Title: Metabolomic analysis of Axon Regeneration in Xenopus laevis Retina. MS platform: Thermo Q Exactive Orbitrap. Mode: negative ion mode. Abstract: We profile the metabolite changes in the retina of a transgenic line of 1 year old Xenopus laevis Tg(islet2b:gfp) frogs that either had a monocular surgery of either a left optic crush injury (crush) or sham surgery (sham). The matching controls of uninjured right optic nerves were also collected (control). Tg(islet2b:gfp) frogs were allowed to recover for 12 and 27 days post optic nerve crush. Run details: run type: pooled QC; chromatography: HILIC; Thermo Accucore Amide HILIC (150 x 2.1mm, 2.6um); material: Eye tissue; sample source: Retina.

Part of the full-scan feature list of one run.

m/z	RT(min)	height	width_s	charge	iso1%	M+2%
228.9940	4.97	1.6e4	9	-	-	-
244.0958	4.97	1.6e4	7	-	-	-
253.8270	4.97	1.6e4	7	-	-	-
256.8223	4.97	1.5e4	7	-	-	-
105.9593	4.97	1.4e4	8	-	-	-
119.9460	4.97	1.3e4	7	-	-	-
258.8192	4.97	1.3e4	6	-	-	-
239.7604	4.97	1.3e4	12	-	-	-
150.8858	4.97	1.3e4	9	-	-	-
261.8132	4.97	1.2e4	7	-	-	-
164.9266	4.97	1.2e4	6	-	-	-
211.0585	4.97	1.1e4	13	-	-	-
208.0695	4.97	1.1e4	14	-	-	-
181.8384	4.97	1.0e4	7	-	-	-
87.7217	4.97	8.9e3	4	-	-	-
210.9314	4.97	8.4e3	12	-	-	-
243.7553	4.97	8.2e3	9	-	-	-
159.8594	4.97	8.2e3	9	-	-	-
318.0875	4.97	6.8e3	5	-	-	-
138.0188	4.97	6.1e3	6	-	-	-
424.2110	4.97	5.0e3	9	-	-	-
115.0026	4.97	4.8e3	13	-	-	-
242.9437	4.97	4.3e3	6	-	-	-
245.9476	4.97	4.3e3	9	-	-	-
471.7100	4.98	2.3e4	7	-	-	-
110.9989	4.98	8.6e3	30	-	-	-
218.9632	4.98	7.9e3	8	-	-	-
140.9119	4.98	7.1e3	10	-	-	-
127.8690	4.98	6.8e3	7	-	-	-
441.6817	5.00	7.9e4	7	-	-	-
180.9725	5.00	6.9e4	5	-	-	-
203.8440	5.00	5.0e4	7	-	-	-
413.6504	5.00	4.8e4	7	-	-	-
137.0082	5.00	3.7e4	4	-	-	-
248.9605	5.00	3.1e4	4	-	-	-
161.8491	5.00	3.0e4	7	-	-	-
437.6878	5.00	2.8e4	7	-	-	-
467.7159	5.00	2.6e4	7	-	-	-
211.8306	5.00	2.0e4	10	-	-	-
265.8513	5.00	2.0e4	6	-	-	-
215.1381	5.00	1.8e4	8	-	-	-
316.9482	5.00	1.8e4	6	-	-	-
217.8598	5.00	1.7e4	7	-	-	-
248.8871	5.00	1.6e4	5	-	-	-
409.6564	5.00	1.5e4	5	-	-	-
157.8623	5.00	1.5e4	10	-	-	-
465.7190	5.00	1.2e4	6	-	-	-
240.8554	5.00	1.2e4	9	-	-	-
503.7176	5.00	1.0e4	8	-	-	-
267.8482	5.00	9.8e3	12	-	-	-
197.7984	5.00	9.8e3	7	-	-	-
178.9038	5.00	9.4e3	12	-	-	-
165.8433	5.00	9.1e3	7	-	-	-
87.7209	5.00	8.6e3	5	-	-	-
199.8356	5.00	8.0e3	7	-	-	-
117.0184	5.00	7.6e3	9	-	-	-
112.9824	5.00	6.6e3	6	-	-	-
173.8674	5.00	5.5e3	7	-	-	-
197.8028	5.02	7.4e4	18	-	-	-
180.8991	5.02	6.9e4	5	-	-	-
173.0845	5.02	5.4e4	9	-	-	-
125.8993	5.02	5.1e4	10	-	-	-
443.6787	5.02	5.0e4	7	-	-	-
187.8605	5.02	4.3e4	6	-	-	-
411.6534	5.02	4.1e4	7	-	-	-
195.8066	5.02	3.8e4	8	-	-	-
126.8800	5.02	3.2e4	15	-	-	-
415.6475	5.02	3.0e4	7	-	-	-
197.8136	5.02	2.8e4	12	-	-	-
108.9008	5.02	2.4e4	9	-	-	-
305.9636	5.02	2.1e4	8	-	-	-
445.6757	5.02	2.0e4	8	-	-	-
127.8963	5.02	1.9e4	10	-	-	-
136.9089	5.02	1.8e4	8	-	-	-
197.7779	5.02	1.4e4	6	-	-	-
168.8748	5.02	1.4e4	5	-	-	-
452.6800	5.02	1.4e4	5	-	-	-
384.1609	5.02	1.2e4	8	-	-	-
195.7815	5.02	1.2e4	8	-	-	-
87.7225	5.02	1.0e4	8	-	-	-
186.8830	5.02	8.9e3	8	-	-	-
172.0932	5.02	8.1e3	21	-	-	-
91.8757	5.02	7.2e3	5	-	-	-
456.6740	5.02	6.6e3	7	-	-	-
172.0638	5.02	5.0e3	12	-	-	-
197.8037	5.04	5.9e4	8	-	-	-
125.8981	5.04	5.3e4	10	-	-	-
197.8113	5.04	5.3e4	12	-	-	-
221.8004	5.04	2.8e4	10	-	-	-
157.8717	5.04	2.6e4	8	-	-	-
172.0913	5.04	2.6e4	9	-	-	-
432.5828	5.04	2.5e4	5	-	-	-
418.6059	5.04	2.1e4	5	-	-	-
204.9437	5.04	2.0e4	4	-	-	-
789.4990	5.04	1.9e4	7	-	-	-
454.6771	5.04	1.9e4	4	-	-	-
434.5799	5.04	1.9e4	8	-	-	-
436.5766	5.04	1.7e4	6	-	-	-
197.8352	5.04	1.6e4	9	-	-	-
299.8664	5.04	1.6e4	12	-	-	-
